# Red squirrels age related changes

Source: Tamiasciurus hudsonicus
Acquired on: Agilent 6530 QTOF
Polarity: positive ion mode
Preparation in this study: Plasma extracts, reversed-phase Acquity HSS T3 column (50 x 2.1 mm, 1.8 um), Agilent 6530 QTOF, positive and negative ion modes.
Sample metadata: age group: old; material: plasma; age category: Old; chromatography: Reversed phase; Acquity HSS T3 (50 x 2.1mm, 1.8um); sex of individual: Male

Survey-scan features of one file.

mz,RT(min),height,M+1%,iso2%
771.409,18.58,6.2e3,57,-
990.454,18.58,5.9e3,67,34
456.231,18.58,5.6e3,-,-
490.132,18.58,3.5e3,-,-
419.210,18.59,1.6e4,25,-
475.169,18.59,9.5e3,29,-
491.138,18.59,8.4e3,33,-
873.404,18.59,6.4e3,57,23
285.189,18.59,4.1e3,22,-
394.130,18.59,3.4e3,52,-
119.086,18.59,3.4e3,-,-
227.084,18.59,3.1e3,-,-
716.420,18.60,1.3e4,45,19
401.199,18.60,1.1e4,29,-
851.400,18.60,6.9e3,54,18
404.301,18.60,4.3e3,-,-
674.297,18.60,3.4e3,68,-
490.135,18.60,3.3e3,-,-
521.171,18.61,7.8e3,-,-
446.255,18.61,4.6e3,-,-
387.215,18.62,6.0e3,30,-
481.184,18.62,3.8e3,-,-
418.260,18.62,2.9e3,-,-
365.231,18.62,8.2e3,25,-
374.203,18.62,2.9e3,-,-
373.204,18.63,6.8e3,-,-
349.235,18.63,4.3e3,24,-
389.231,18.64,6.8e3,26,-
353.231,18.64,3.4e3,26,-
301.217,18.65,7.8e3,-,-
359.220,18.65,5.6e3,-,-
421.223,18.65,3.8e3,30,-
319.226,18.66,3.9e3,28,-
407.241,18.68,9.7e3,30,-
251.163,18.68,8.5e3,-,-
253.148,18.68,3.0e3,-,-
199.170,18.69,4.7e3,-,-
239.162,18.69,3.9e3,14,-
272.221,18.70,3.3e3,-,-
294.204,18.71,3.7e3,-,-
552.259,18.71,2.9e3,35,-
168.983,18.72,2.8e3,-,-
343.223,18.72,3.3e3,23,-
281.175,18.73,2.8e3,-,-
211.169,18.74,5.1e3,17,-
186.984,18.74,3.2e3,-,-
99.970,18.77,3.2e3,-,-
309.235,18.77,2.8e3,-,-
492.273,18.77,4.5e3,35,-
477.300,18.78,1.1e4,29,-
237.149,18.78,9.3e3,17,-
469.284,18.78,5.6e3,-,-
470.290,18.78,4.8e3,34,9
155.142,18.78,3.7e3,-,-
116.986,18.79,4.7e3,-,-
221.152,18.79,3.2e3,-,-
323.185,18.81,5.0e3,-,-
293.211,18.82,5.2e3,-,-
157.048,18.82,3.5e3,-,-
291.163,18.83,3.2e3,-,-
351.216,18.84,1.1e4,-,-
331.227,18.87,3.3e3,30,-
357.205,18.87,9.4e3,26,-
333.205,18.87,8.3e3,26,-
311.222,18.87,6.9e3,20,-
389.231,18.88,1.5e4,25,-
349.235,18.88,5.6e3,23,-
317.211,18.88,3.4e3,-,-
184.988,18.89,7.7e3,-,-
227.167,18.89,3.6e3,-,-
140.994,18.89,3.1e3,-,-
358.295,18.92,1.6e4,25,-
221.165,18.92,4.2e3,-,-
330.263,18.93,4.2e3,-,-
335.220,18.94,1.8e4,21,8
158.998,18.94,1.3e4,-,-
243.136,18.94,4.8e3,-,-
295.227,18.95,6.9e3,27,-
353.230,18.96,3.2e3,-,-
405.225,18.97,2.8e3,-,-
516.325,18.98,3.0e3,37,-
143.961,18.99,8.4e3,-,-
145.955,18.99,3.4e3,-,-
167.090,19.03,3.1e3,-,-
123.004,19.06,2.9e3,-,-
486.287,19.07,3.4e3,-,-
353.230,19.07,3.1e3,-,-
479.337,19.08,9.8e3,38,-
351.217,19.08,5.7e3,-,-
319.200,19.08,5.4e3,-,-
145.955,19.08,3.5e3,-,-
581.305,19.08,3.4e3,28,-
519.330,19.09,1.0e4,34,10
461.326,19.09,3.6e3,41,-
110.010,19.11,4.1e3,-,-
237.152,19.11,3.5e3,-,-
291.163,19.12,5.6e3,-,-
265.176,19.12,5.1e3,19,-
317.210,19.12,5.9e3,25,-
328.232,19.12,4.1e3,-,-
158.010,19.12,2.8e3,-,-
167.143,19.13,1.1e4,14,-
227.168,19.14,3.7e3,-,-
389.231,19.15,1.2e4,25,-
365.232,19.15,5.9e3,-,-
349.235,19.15,4.7e3,28,-
331.225,19.15,4.3e3,-,-
113.964,19.16,3.9e3,-,-
405.226,19.16,3.0e3,-,-
343.225,19.17,6.8e3,25,-
186.984,19.17,3.4e3,15,18
172.977,19.17,1.0e4,-,-
387.216,19.17,8.8e3,26,-
97.970,19.17,5.9e3,-,-
370.295,19.18,1.3e4,26,-
276.196,19.18,7.3e3,-,-
96.962,19.18,3.2e3,-,-
182.985,19.19,1.0e4,11,-
116.986,19.19,4.8e3,-,-
394.296,19.19,3.6e3,30,-
129.982,19.19,2.8e3,-,-
126.979,19.20,8.6e3,-,-
167.014,19.20,6.8e3,10,-
142.967,19.20,4.8e3,-,-
158.999,19.21,1.2e4,-,-
128.988,19.21,6.2e3,-,-
343.295,19.22,9.2e3,23,-
367.246,19.22,1.6e4,23,-
357.205,19.23,1.1e4,24,-
413.266,19.23,3.8e3,34,-
391.277,19.24,3.5e3,-,-
295.212,19.24,2.8e3,-,-
311.102,19.28,1.9e4,-,-
246.121,19.28,1.3e4,34,-
95.039,19.28,1.1e4,-,-
151.097,19.28,9.4e3,14,-
149.081,19.28,8.9e3,-,-
172.924,19.28,8.9e3,-,-
109.053,19.28,8.4e3,15,-
174.051,19.28,3.5e3,-,-
145.904,19.28,3.1e3,-,-
143.909,19.29,8.5e3,-,-
107.037,19.29,6.6e3,-,-
327.076,19.29,3.9e3,-,-
226.162,19.29,3.7e3,-,-
145.036,19.29,3.6e3,-,-
121.001,19.30,1.1e4,9,-
109.961,19.30,3.6e3,-,-
143.961,19.33,9.4e3,-,-
139.966,19.34,3.0e3,-,-
233.190,19.35,6.1e3,14,-
253.179,19.37,3.1e3,-,-
299.165,19.37,5.8e3,23,-
281.176,19.37,3.2e3,-,-
182.985,19.39,8.9e3,-,-
319.221,19.40,2.8e3,26,36
421.226,19.42,1.2e4,31,14
458.708,19.42,5.9e3,11,-
373.208,19.42,3.3e3,-,-
389.231,19.43,1.6e4,24,-
403.213,19.43,1.4e4,27,-
493.153,19.43,1.1e4,27,-
899.439,19.43,1.1e4,53,23
313.093,19.43,1.1e4,19,-
458.214,19.43,1.1e4,23,-
349.237,19.43,8.6e3,24,-
331.225,19.43,7.6e3,22,-
477.185,19.43,7.1e3,28,-
492.146,19.43,6.8e3,-,-
483.199,19.43,6.2e3,-,-
337.233,19.43,3.4e3,-,-
677.318,19.43,3.4e3,-,-
295.082,19.43,3.1e3,-,-
351.224,19.43,2.9e3,-,-
523.186,19.44,1.3e4,31,10
405.222,19.44,4.2e3,-,-
400.303,19.44,2.9e3,-,-
347.221,19.45,4.8e3,32,-
367.246,19.46,6.8e3,-,-
363.247,19.46,4.5e3,23,-
353.231,19.46,3.4e3,-,-
365.232,19.47,8.3e3,-,-
387.216,19.47,1.4e4,25,-
273.184,19.47,4.1e3,-,-
407.241,19.48,6.4e3,27,-
258.243,19.49,6.3e3,23,-
267.160,19.49,6.0e3,21,-
409.255,19.49,3.1e3,-,-
293.209,19.52,4.2e3,23,-
143.995,19.52,3.5e3,-,-
309.204,19.52,4.2e3,-,-
235.168,19.52,4.2e3,-,-
113.964,19.55,4.0e3,-,-
172.977,19.56,1.0e4,-,-
295.224,19.57,3.3e3,-,-
158.011,19.57,2.9e3,-,-
512.337,19.57,7.1e3,36,8
142.968,19.57,4.6e3,-,-
261.182,19.57,3.0e3,-,-
359.220,19.59,1.8e4,22,7
302.220,19.59,4.3e3,-,-
371.224,19.60,2.9e3,-,-
317.212,19.61,5.0e3,-,-
319.220,19.62,3.9e3,33,-
239.164,19.62,3.3e3,15,-
343.229,19.62,2.9e3,31,40
351.217,19.64,6.1e3,-,-
373.213,19.64,4.5e3,-,-
265.176,19.64,3.7e3,-,-
343.225,19.64,3.1e3,-,-
294.213,19.67,3.1e3,-,-
273.187,19.67,2.8e3,-,-
534.320,19.67,1.8e4,31,25
556.302,19.67,3.2e3,38,-
391.246,19.68,6.0e3,27,-
286.638,19.68,3.5e3,22,-
126.980,19.69,9.0e3,-,-
565.306,19.69,7.9e3,34,-
357.206,19.69,6.8e3,21,-
421.254,19.69,2.9e3,-,-
325.205,19.72,3.2e3,-,-
311.222,19.73,1.5e4,24,-
293.212,19.73,1.4e4,-,-
606.341,19.73,9.5e3,35,16
301.217,19.74,1.7e4,-,-
285.222,19.74,8.0e3,25,-
143.994,19.74,3.6e3,-,-
123.004,19.75,3.1e3,-,-
158.998,19.76,1.1e4,-,-
167.014,19.76,7.1e3,-,-
396.311,19.77,6.4e3,33,-
291.196,19.77,1.2e4,25,-
513.320,19.77,3.3e3,-,-
267.194,19.79,6.3e3,-,-
277.184,19.79,3.9e3,-,-
501.320,19.79,3.2e3,31,-
479.337,19.80,5.5e3,34,-
227.201,19.80,4.4e3,19,-
315.231,19.80,3.1e3,28,-
333.209,19.81,8.0e3,-,-
435.207,19.82,4.8e3,-,-
309.203,19.82,5.9e3,27,-
347.206,19.82,3.3e3,-,-
313.237,19.83,3.0e3,-,-
251.165,19.84,3.6e3,-,-
357.205,19.85,1.9e4,23,-
317.213,19.85,5.7e3,27,-
221.152,19.85,4.2e3,20,-
325.202,19.85,4.1e3,-,-
319.225,19.86,3.4e3,-,-
299.199,19.86,3.0e3,24,-
359.221,19.87,6.4e3,25,21
241.182,19.87,3.4e3,-,-
181.159,19.87,2.9e3,-,-
286.637,19.87,4.3e3,-,-
556.302,19.87,3.5e3,34,-
96.962,19.87,3.2e3,-,-
606.343,19.88,9.5e3,34,13
389.232,19.91,5.8e3,-,-
365.231,19.93,1.8e4,-,-
140.993,19.94,3.5e3,-,-
363.246,19.94,3.3e3,-,-
265.179,19.96,7.0e3,-,-
251.198,19.96,3.3e3,27,-
264.128,19.97,5.4e3,-,-
411.251,19.97,4.0e3,32,-
311.120,19.97,7.1e3,-,-
296.223,19.97,7.0e3,-,-
185.153,19.97,6.8e3,14,-
280.100,19.97,4.2e3,-,-
167.142,19.97,3.9e3,-,-
321.128,19.97,3.7e3,-,-
395.241,19.97,3.0e3,-,-
536.335,20.00,1.8e4,30,-
518.325,20.00,4.8e3,-,-
558.318,20.01,1.1e4,34,19
407.243,20.01,3.7e3,32,-
263.198,20.02,3.6e3,-,-
552.330,20.02,9.0e3,34,-
371.209,20.02,5.3e3,22,-
574.314,20.02,4.3e3,-,-
349.235,20.02,4.0e3,-,-
252.129,20.02,3.1e3,-,-
961.698,20.03,1.8e4,66,24
606.333,20.03,1.2e4,44,15
445.332,20.03,1.1e4,34,-
463.342,20.03,1.0e4,-,-
622.305,20.03,6.6e3,48,-
526.410,20.03,4.4e3,36,-
581.289,20.03,4.1e3,-,-
512.396,20.03,4.1e3,33,-
519.311,20.03,4.0e3,42,-
743.512,20.03,3.0e3,113,-
361.236,20.03,2.9e3,-,-
373.218,20.03,2.8e3,-,-
597.331,20.04,4.5e3,-,-
612.290,20.04,4.2e3,45,29
299.120,20.04,3.9e3,-,-
346.259,20.04,3.9e3,-,-
379.247,20.04,3.5e3,36,-
624.313,20.04,3.5e3,44,48
598.324,20.04,3.3e3,37,-
691.445,20.04,3.0e3,58,-
265.179,20.06,2.8e3,-,-
405.228,20.07,5.7e3,-,-
330.263,20.10,1.1e4,-,-
372.312,20.10,7.9e3,31,-
534.320,20.11,1.3e4,31,-
554.225,20.12,3.4e3,48,-
267.194,20.12,4.5e3,-,-
356.279,20.12,3.9e3,-,-
539.258,20.12,3.0e3,-,-
556.289,20.12,2.8e3,-,-
522.287,20.13,1.9e4,34,-
227.195,20.13,3.5e3,-,-
643.419,20.14,1.8e4,40,-
349.176,20.14,6.6e3,20,-
544.270,20.14,4.6e3,43,-
195.602,20.14,3.4e3,23,-
175.089,20.15,9.7e3,21,-
538.253,20.15,9.1e3,-,-
195.135,20.16,3.1e3,-,-
395.241,20.17,7.7e3,28,-
518.325,20.17,2.8e3,-,-
319.229,20.17,3.3e3,-,-
432.332,20.19,3.7e3,-,-
421.256,20.20,1.1e4,28,-
260.192,20.20,3.2e3,-,-
259.191,20.21,1.7e4,18,-
129.055,20.21,1.6e4,10,-
147.066,20.21,1.3e4,-,-
591.387,20.22,7.6e3,33,-
399.182,20.22,4.2e3,-,-
249.185,20.22,1.1e4,19,-
365.139,20.22,4.6e3,-,-
221.154,20.22,4.5e3,-,-
349.229,20.22,2.8e3,-,-
643.418,20.23,1.9e4,39,16
301.141,20.23,1.9e4,18,-
167.029,20.23,9.4e3,9,-
211.134,20.23,6.9e3,-,-
611.355,20.23,3.0e3,-,-
355.191,20.23,3.0e3,-,-
359.221,20.24,1.2e4,25,-
149.023,20.24,6.1e3,-,-
357.276,20.24,5.2e3,-,-
302.144,20.24,4.1e3,-,-
295.226,20.25,1.5e4,-,-
241.181,20.25,9.2e3,22,-
227.166,20.25,6.5e3,-,-
277.216,20.25,6.2e3,26,-
351.198,20.25,5.3e3,-,-
195.137,20.26,4.9e3,-,-
309.240,20.26,2.9e3,-,-
536.335,20.29,7.4e3,37,-
267.194,20.29,5.0e3,17,-
357.206,20.29,3.6e3,29,-
310.236,20.30,3.0e3,-,-
345.240,20.31,3.9e3,30,-
223.137,20.32,3.9e3,-,-
110.009,20.33,4.7e3,-,-
179.143,20.34,1.0e4,15,-
347.251,20.34,5.8e3,-,-
552.330,20.34,4.9e3,37,-
351.210,20.34,2.9e3,-,-
577.371,20.35,3.0e3,49,-
325.193,20.36,4.5e3,-,-
635.377,20.36,3.5e3,37,19
381.262,20.37,7.0e3,29,-
455.305,20.37,3.7e3,-,-
221.154,20.39,7.2e3,21,-
168.983,20.39,3.1e3,-,-
391.246,20.40,9.7e3,26,-
419.242,20.40,4.6e3,26,-
337.235,20.41,9.4e3,27,13
409.221,20.42,9.8e3,24,-
266.209,20.42,4.6e3,-,-
373.236,20.42,4.3e3,-,-
140.988,20.42,3.3e3,-,-
379.246,20.43,8.9e3,27,-
333.234,20.43,4.5e3,28,-
244.228,20.43,4.2e3,20,-
307.225,20.43,3.3e3,25,-
538.348,20.43,3.2e3,-,-
349.236,20.44,3.0e3,23,-
291.195,20.45,6.2e3,28,-
255.199,20.45,4.1e3,-,-
325.237,20.45,3.9e3,-,-
243.135,20.45,3.3e3,-,-
389.231,20.46,1.1e4,26,-
347.222,20.46,8.8e3,26,-
343.229,20.47,8.1e3,27,-
317.212,20.47,6.8e3,24,-
391.258,20.49,3.9e3,-,-
833.430,20.51,7.9e3,42,20
428.211,20.51,6.8e3,48,-
128.988,20.52,6.7e3,-,-
635.417,20.52,4.1e3,40,-
425.203,20.52,3.0e3,-,-
516.326,20.52,2.9e3,35,-
